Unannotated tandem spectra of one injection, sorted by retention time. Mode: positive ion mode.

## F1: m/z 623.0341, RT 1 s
>25%: [477.9912,540.0064,558.0149,623.0323]
5-25%: [289.9435,331.9509,351.9613,353.9566,393.9665,395.9666,413.9787,415.9671,455.9862,475.9901,541.0103]
<5%: [125.9911,269.9377,287.9462,290.9282,291.9387,352.9480,373.9603,411.9855,414.9605,457.9852,559.0283]

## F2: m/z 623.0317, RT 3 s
>25%: [477.9859,540.0064,558.0187,623.0300]
5-25%: [289.9415,329.9532,331.9530,351.9599,353.9553,393.9700,413.9765,415.9727,455.9842,457.9796,475.9944,541.0109]
<5%: [125.9913,204.9755,247.9333,269.9299,287.9460,290.9271,311.9470,373.9605,395.9669,478.9965,539.8786,602.0264]

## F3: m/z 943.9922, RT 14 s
>25%: [226.9496]
5-25%: [158.9666,288.9204,305.9533,362.9238,430.8931,430.9196,498.8907,634.8696]
<5%: [158.9205,169.9884,227.9532,272.9380,294.9346,307.9399,373.9214,424.8956,441.9386,503.9083,509.9182,566.8884,702.8757,764.8416,770.8782]

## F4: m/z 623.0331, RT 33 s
>25%: [477.9890,540.0074,558.0157,623.0320]
5-25%: [287.9442,289.9436,331.9529,351.9596,393.9707,413.9762,415.9684,455.9878,457.9837,475.9934,541.0093]
<5%: [125.9900,204.9722,269.9345,290.9279,291.9424,329.9594,333.9477,352.9477,353.9549,373.9652,395.9635,478.9809,559.0169]

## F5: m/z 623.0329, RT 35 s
>25%: [477.9881,540.0054,558.0178,623.0321]
5-25%: [269.9367,289.9400,290.9247,331.9548,351.9617,353.9549,393.9701,413.9771,415.9715,455.9862,457.9772,475.9938,478.9794,541.0096]
<5%: [125.9890,204.9758,287.9464,291.9357,292.9240,329.9566,333.9508,373.9618,395.9615,559.0239]

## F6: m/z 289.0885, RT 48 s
>25%: [231.0836,289.0888]
5-25%: [109.0767,126.1033,153.0703,231.0437,232.0889]
<5%: [170.0811,187.0559,229.0957,231.0159,243.1002,243.1342,245.1387,273.1100]

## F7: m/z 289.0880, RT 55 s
>25%: [231.0827,289.0865]
5-25%: [109.0749,126.1033,153.0633,170.0942]
<5%: [96.0680,110.0764,199.1259,232.0821,242.1259,244.1403,245.1512,273.1281]

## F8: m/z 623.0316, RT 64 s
>25%: [477.9879,540.0062,558.0184,623.0295]
5-25%: [289.9438,329.9557,331.9545,351.9505,353.9583,393.9691,413.9760,415.9714,455.9884,457.9801,475.9938,478.9886,541.0054,559.0175]
<5%: [125.9912,269.9333,287.9460,290.9255,291.9386,309.9504,311.9520,333.9468,373.9613,416.9548]

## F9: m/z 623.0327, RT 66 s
>25%: [393.9678,475.9943,477.9860,540.0051,558.0175,623.0322]
5-25%: [125.9887,269.9345,289.9419,331.9523,333.9511,351.9571,353.9572,413.9780,415.9732,455.9877,457.9878,541.0061]
<5%: [267.9418,287.9459,290.9329,311.9477,373.9594,391.9716,395.9675,414.9612,416.9643,478.9845]

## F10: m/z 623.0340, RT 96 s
>25%: [393.9698,475.9951,477.9874,540.0052,558.0182,623.0318]
5-25%: [287.9445,289.9424,291.9394,329.9550,331.9496,351.9639,352.9424,353.9580,395.9690,413.9775,415.9663,455.9892,457.9863,478.9919,541.0123,559.0228]
<5%: [204.9748,269.9356,311.9482,333.9465,373.9676,411.9800]

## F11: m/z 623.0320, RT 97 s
>25%: [393.9690,475.9942,477.9888,540.0054,558.0162,623.0305]
5-25%: [269.9379,289.9414,290.9284,329.9577,331.9516,351.9614,353.9555,373.9667,395.9648,413.9746,415.9728,455.9878,457.9838,478.9832,541.0110]
<5%: [287.9427,291.9333,309.9528,311.9471,354.9428,371.9648,391.9731]

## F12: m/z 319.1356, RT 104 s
>25%: [261.1250,262.1309]
5-25%: [207.0153,207.0497,261.0454,261.0933]

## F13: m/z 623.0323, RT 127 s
>25%: [477.9888,540.0056,558.0193,623.0295]
5-25%: [269.9388,287.9446,289.9428,290.9235,291.9375,329.9562,331.9510,333.9500,351.9592,353.9565,373.9658,393.9696,413.9778,415.9702,455.9865,457.9769,475.9940,478.9774,541.0101]
<5%: [311.9404,371.9701,395.9618,476.9947,559.0112]

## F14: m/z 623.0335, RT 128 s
>25%: [393.9699,475.9930,477.9896,540.0040,558.0157,623.0325]
5-25%: [204.9706,269.9370,289.9413,331.9499,351.9596,353.9577,413.9734,415.9734,455.9855,457.9820,478.9839,541.0068]
<5%: [125.9867,274.9323,290.9284,291.9412,309.9485,329.9603,333.9490,373.9618,395.9667,559.0079]

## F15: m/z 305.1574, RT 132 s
>25%: [97.1028,107.0867,188.0732,211.0747]

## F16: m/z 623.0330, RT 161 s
>25%: [477.9887,540.0070,558.0153,623.0349]
5-25%: [125.9911,269.9346,274.9320,287.9357,289.9441,290.9279,331.9480,351.9637,353.9520,393.9724,413.9777,415.9721,455.9850,457.9842,475.9915,478.9909,541.0065,559.0205]
<5%: [245.9382,291.9372,333.9512,391.9730,395.9648,416.9591]

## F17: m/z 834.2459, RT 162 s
>25%: [278.0680,288.0775,304.0467,322.0560,551.1349,569.1417]
5-25%: [260.0621,261.0680,289.0878,294.0593,301.0718,302.0689,305.1026,310.0736,322.0107,323.0610,340.0697,345.0670,369.0820,387.0807,415.0834,433.0566,433.0924,440.1143,533.1246,552.1354,570.0938,570.1508]

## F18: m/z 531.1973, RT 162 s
>25%: [130.0481,148.0595,266.1020]
5-25%: [102.0532,131.0531,220.0956,248.0887,267.1010,268.1097,288.0955,437.2360,451.2079]
<5%: [103.0571,137.0023,149.0631,350.0111,452.2032,453.1980]

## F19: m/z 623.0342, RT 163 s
>25%: [477.9873,540.0063,558.0184,623.0322]
5-25%: [289.9413,331.9507,333.9457,351.9608,393.9684,413.9760,415.9719,455.9869,457.9847,475.9928,541.0083]
<5%: [245.9327,269.9393,290.9209,291.9380,309.9501,329.9605,352.9414,353.9541,373.9637,391.9680,395.9626,411.9770,478.9885]

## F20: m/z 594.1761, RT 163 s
>25%: [594.1814]
5-25%: [536.1723]
<5%: [130.0516,187.1420,210.0405,213.1247,218.1125,223.0796,244.0074,271.1086,288.0651,322.0454,331.0002,361.1472,401.1169,432.2292,537.1724,592.1523]

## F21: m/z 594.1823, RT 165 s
>25%: [594.1814]
5-25%: [536.1061,536.1759]
<5%: [120.0875,145.0523,148.0609,183.0613,301.0720,301.1297,347.1262,443.2772,534.1638,537.1730,592.1725]

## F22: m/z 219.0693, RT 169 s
>25%: [126.0430,133.0183,139.0514,146.0402,148.0541,151.0253,161.0605,163.0286,168.0526,169.0038,177.0399,181.0467,190.0706,195.0548,207.0517]
5-25%: [100.9898,104.0292,135.0472,150.9898,152.0581,155.0492,159.0461,162.0598,168.9836,169.0389,189.0466,195.0231,219.0714]

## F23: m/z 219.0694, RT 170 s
>25%: [139.0489,146.0387,151.0262,161.0640,168.0536,181.0353,190.0668,195.0549,207.0534]
5-25%: [100.9894,126.0410,133.0148,135.0500,137.0103,137.0333,142.0414,145.0091,148.0529,159.0467,161.0252,163.0266,169.0020,169.0332,177.0419,181.0617,189.0348,195.0141,219.0688]

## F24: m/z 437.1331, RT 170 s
>25%: [379.1259,437.1316]
5-25%: [177.0435,195.0514,207.0553,221.0712,233.0694,239.0732,251.0779,265.0945,277.0925,291.1110,321.1218,335.1295,380.1261]
<5%: [151.0258,163.0238,181.0378,189.0414,203.0608,247.0693,247.0865,277.0419,278.0971,292.1142,380.0621,381.1299,393.1463]

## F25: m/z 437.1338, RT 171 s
>25%: [207.0537,251.0802,379.1254,437.1331]
5-25%: [151.0276,163.0264,177.0426,181.0403,189.0417,195.0513,203.0567,221.0649,233.0705,239.0791,247.0838,265.0962,277.0957,291.1039,321.1222,335.1323,380.1223]
<5%: [218.0727,222.0721,225.0646,278.0960,295.1065,375.1365,393.1402]

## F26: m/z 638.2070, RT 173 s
>25%: [638.2051]
5-25%: [580.2123,602.0179]
<5%: [156.0853,228.1440,240.0280,253.0210,265.0805,277.0952,291.1115,373.1248,373.1599,465.0878,581.2117,582.1779,635.1761,636.2650]

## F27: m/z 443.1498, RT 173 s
>25%: [385.1444,443.1472]
5-25%: [136.0771,184.0773,188.1112,196.0862,207.0361,239.0738,273.0965,386.1366,440.2403]
<5%: [155.0650,156.0560,181.0946,185.1588,231.0437,292.1295,383.1217,386.0876,387.1342,387.1679,399.1349,423.1173,436.2300,441.2572]

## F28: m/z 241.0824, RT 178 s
>25%: [139.0491,146.0387,151.0284,155.0467,159.0424,161.0634,163.0270,168.0556,177.0432,181.0379,181.0619,183.0774,190.0643,195.0514,207.0515,212.0793]
5-25%: [119.0776,126.0392,130.0444,133.0181,137.0341,150.9953,161.0942,169.0007,174.0694,179.1035,195.0170,221.0740]

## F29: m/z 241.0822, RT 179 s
>25%: [133.0172,139.0485,146.0387,151.0257,155.0427,159.0480,161.0637,163.0246,168.0535,169.0003,177.0426,181.0352,181.0610,183.0764,190.0672,195.0524,207.0510,212.0791,221.0700,233.0659]
5-25%: [115.0074,119.0844,137.0076,148.0557,169.0391,203.0648,203.0790,225.0619]

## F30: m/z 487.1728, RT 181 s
>25%: [103.0386,133.0829,429.1687,487.1756]
5-25%: [147.0643,163.0998,175.0958,177.1103,207.1200,235.1159,430.1774,484.2710]
<5%: [116.0604,120.0848,131.0655,147.0524,190.0834,191.0872,207.0414,214.0832,219.1103,221.1311,261.0869,274.2290,371.2286,405.1698,443.1717,473.2665]

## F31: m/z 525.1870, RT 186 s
>25%: [525.1905]
5-25%: [251.0797,265.0942,277.0912,423.1597,467.1762]
<5%: [207.0519,221.0677,365.1521,409.1805,468.1906,481.1936,523.2050]

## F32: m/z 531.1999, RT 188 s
>25%: [103.0375,133.0843,531.2030]
5-25%: [131.0694,147.0650,163.0955,175.0947,177.1096,191.0833,207.1241,219.1210,235.1118,473.1967,517.2908,528.2898,529.3040]
<5%: [113.0598,121.0829,221.1378]

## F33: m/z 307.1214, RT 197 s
>25%: [103.0394,146.0417,159.0479,168.0544,181.0631,183.0755,203.0745,205.0908,207.0534,225.0851,233.0712,251.0792,277.0966]
5-25%: [131.0710,133.0828,151.0274,155.0413,163.0239,169.0380,177.0600,195.0521,221.0712,225.0601,247.0931,256.1065,265.0690,269.1243,278.0991]

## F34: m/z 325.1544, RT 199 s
>25%: [164.0692]
5-25%: [136.0748,165.0747,182.0805]
<5%: [126.0892,325.1541]

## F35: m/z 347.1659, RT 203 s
>25%: [103.0377,347.1620]
5-25%: [133.0825,177.1034,193.0618,203.0788,207.0544,247.0519,251.0798,291.0819]

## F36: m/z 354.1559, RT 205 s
>25%: [103.0348,105.0341,121.0278,174.0910,237.1211,354.1563]
5-25%: [133.0847,177.1093,181.0610,187.0513,191.0980,203.0771,204.0813,207.0453,207.1144]

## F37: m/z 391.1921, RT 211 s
>25%: [391.1899]
5-25%: [103.0366,133.0840,177.1117,197.0822,362.1920]
<5%: [131.0644,144.0785,147.0654,149.0240,159.0847,190.0678,191.0844,225.0861,232.0947,235.1096,283.1682,389.1785]

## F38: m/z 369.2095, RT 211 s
>25%: [103.0375,133.0847]
5-25%: [103.0752,111.0686,113.0599,115.0660,121.0269,131.0647,135.0856,177.1077,190.0828,221.1446,249.1044,251.1349,308.9622]
<5%: [102.0566,105.0287,119.0690,151.1039,159.1073,175.0926,177.1716,179.1232,225.0943,227.1172,235.0965,325.1029,354.2456]

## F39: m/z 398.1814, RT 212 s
>25%: [103.0380,398.1801]
5-25%: [133.0861,147.0626,177.1109,235.1205,237.1171,369.1802]
<5%: [102.0642,103.0131,103.0754,104.0381,121.0821,131.0726,151.0635,163.0968,168.0481,175.0998,181.0614,191.0867,207.1178,221.1379,227.1171,235.0888,281.2237,345.1514]

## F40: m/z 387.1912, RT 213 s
>25%: [103.0384]
5-25%: [115.0788,121.0889,131.0676,133.0844,147.0657,177.1144,188.1080,191.0908,204.0977,207.1227,235.1160,251.1183,267.1282]
<5%: [103.0729,104.0372,113.0555,163.0900,192.0913,231.0846,233.1222,251.1444,275.1002,287.1614,297.1565,301.1194,319.1272,327.0766]

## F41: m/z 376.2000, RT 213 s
>25%: [103.0375]
5-25%: [103.0760,104.0370,113.0668,129.0527,133.0818,147.0602,177.1108,178.1161,183.0793,183.1058,183.1540,188.1060,198.0816,211.1056,221.1400,233.1253,234.1133,235.1134,239.1492,251.1310,261.1392,281.0869,319.1357,374.2155,374.2587]
<5%: [147.1022,198.1027]

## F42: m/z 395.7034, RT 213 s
>25%: [103.0369]
5-25%: [103.0146,104.0727,115.0833,133.0859,147.0666,163.0921,168.0501,175.1017,177.1137,178.1227,185.1253,190.0661,193.1312,197.0838,207.1274,211.1336,211.1505,231.0707,235.1174,251.0865,265.1629,279.1382,281.2260,323.1833]

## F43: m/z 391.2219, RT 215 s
>25%: [103.0380,133.0846,177.1108,197.0813,277.0379]
5-25%: [99.0431,103.0761,104.0199,104.0450,113.0593,139.0736,157.0905,175.0967,191.0963,193.1351,194.1197,196.0733,219.1271,230.0436,233.1252,234.1116,239.1487,261.1356,283.1683,293.1035,293.1374,337.2419,354.2839]

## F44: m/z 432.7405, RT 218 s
>25%: [103.0379]
5-25%: [103.0749,104.0410,131.0683,133.0846,147.0642,151.0641,163.0957,173.0777,177.1103,191.0922,203.0762,207.1206,225.0867,235.1182,297.1527]
<5%: [121.0828,221.1381,275.1129,319.1392,405.1679]

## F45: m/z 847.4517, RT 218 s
>25%: [847.4555]
<5%: [122.0625,147.0636,153.0865,188.1210,197.1192,290.1483,373.1343,377.2194,407.1972,444.2253,462.2317,466.2363,537.2258,554.2397,789.4131,789.4584,790.4197,796.3652]

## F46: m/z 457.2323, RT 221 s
>25%: [457.2303]
5-25%: [103.0374,133.0853,177.1128]
<5%: [102.0667,104.0383,124.0802,131.0701,144.0787,146.0919,147.0658,163.0942,168.0538,181.0635,191.0899,195.0932,203.0761,207.1220,221.1321,225.0862,235.1177,239.1461,283.1755,428.2320,428.7270]

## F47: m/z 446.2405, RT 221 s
>25%: [103.0379,133.0836,177.1100]
5-25%: [102.0691,131.0700,147.0635,163.0926,175.0969,191.0899,207.1195,221.1355,235.1171,287.1416,319.1275,383.1917]
<5%: [104.0371,121.0876,134.0830,144.0804,159.1051,217.1039,236.1178,261.1233,437.2469]

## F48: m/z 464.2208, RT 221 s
>25%: [464.2201]
5-25%: [103.0371,133.0839,177.1109,435.2187]
<5%: [102.0641,121.0853,131.0689,146.0905,147.0627,151.0646,155.0998,163.0943,173.0771,181.0620,191.0927,195.0921,203.0707,207.1221,221.1358,225.0915,235.1143,247.0969,297.1565,435.7169,436.2224]

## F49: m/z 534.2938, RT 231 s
>25%: [103.0378,133.0845,177.1106,335.2338,478.2656]
5-25%: [103.0755,104.0402,126.0203,131.0728,147.0651,148.0027,163.0967,175.0912,207.1208,208.0634,221.1367,227.1434,235.1164,283.1726,317.2256,337.2401,353.2423,460.2521,461.2450,462.2354,462.2705,479.2616,496.2653]

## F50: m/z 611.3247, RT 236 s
>25%: [611.3252]
5-25%: [103.0378,133.0847,177.1114]
<5%: [102.0662,111.0735,117.0892,124.0795,131.0687,144.0770,146.0960,147.0649,151.0662,155.0942,166.0880,173.0778,175.0948,188.1037,191.0909,195.0891,199.1245,207.1219,219.1189,221.1357,235.1161,283.1747,582.3214,582.8220]

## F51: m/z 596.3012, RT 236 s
>25%: [103.0377,133.0847,596.3018]
5-25%: [102.0671,103.0746,113.0603,124.0793,131.0686,146.0926,147.0654,163.0957,168.1083,175.0939,177.1122,191.0905,207.1207,219.1224,221.1373,235.1147,337.2487,462.2656,567.3055]
<5%: [104.0398,117.0896,151.0647,173.0810,195.0908,297.1540]

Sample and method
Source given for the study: animalia
MS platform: maXis
Preparation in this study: Bile extracts, positive mode LC-MS/MS on a Bruker maXis instrument.
Method: positive mode LC-MS/MS, maXis
Material: bile
Project: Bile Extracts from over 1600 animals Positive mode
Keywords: Bile Acids, Animals, Bile Salts
Repository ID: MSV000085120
